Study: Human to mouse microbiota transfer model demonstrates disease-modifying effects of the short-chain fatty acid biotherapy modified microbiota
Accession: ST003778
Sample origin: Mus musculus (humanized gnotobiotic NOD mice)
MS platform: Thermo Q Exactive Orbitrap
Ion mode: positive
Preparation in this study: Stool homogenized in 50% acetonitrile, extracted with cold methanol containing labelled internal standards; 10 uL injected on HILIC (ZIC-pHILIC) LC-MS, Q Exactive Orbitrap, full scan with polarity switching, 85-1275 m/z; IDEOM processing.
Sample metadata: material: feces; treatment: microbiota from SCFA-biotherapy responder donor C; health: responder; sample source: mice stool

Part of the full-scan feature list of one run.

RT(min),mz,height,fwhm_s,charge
8.14,304.1655,3.7e6,15,-
8.14,274.0924,1.1e6,39,-
8.16,189.1240,3.6e6,33,-
8.16,247.1085,1.4e6,25,-
8.16,314.1410,1.1e6,25,-
8.16,637.3869,9.5e5,17,-
8.17,377.1713,5.2e6,15,1
8.17,228.1236,4.9e6,57,-
8.17,274.1287,4.5e6,22,-
8.17,224.1399,4.4e6,29,-
8.17,265.1183,3.5e6,75,-
8.17,150.0917,3.5e6,18,-
8.17,228.1348,3.2e6,15,-
8.17,346.1769,2.7e6,18,-
8.17,318.1551,1.5e6,35,-
8.17,360.1920,1.4e6,36,-
8.17,217.0715,1.2e6,53,-
8.17,318.1173,1.0e6,7,-
8.17,322.1441,9.7e5,22,-
8.19,377.1457,3.7e6,17,-
8.19,168.0660,3.0e6,19,-
8.19,344.1335,2.6e6,51,-
8.19,257.1019,2.4e6,23,-
8.19,260.0783,2.2e6,15,-
8.19,259.0758,1.9e6,22,-
8.19,199.0801,1.3e6,23,-
8.19,187.0720,1.0e6,12,-
8.19,266.0643,1.0e6,8,-
8.19,306.1338,9.8e5,20,-
8.19,369.1421,9.8e5,14,-
8.19,325.1534,9.6e5,6,-
8.20,228.0984,3.3e6,18,-
8.20,162.0766,2.5e6,30,-
8.20,264.0859,2.2e6,18,-
8.20,130.0866,1.6e6,39,-
8.22,301.1765,1.8e6,45,-
8.22,273.1096,1.1e6,28,-
8.22,354.1177,9.6e5,7,-
8.22,196.1079,9.6e5,7,-
8.22,232.0823,9.6e5,17,-
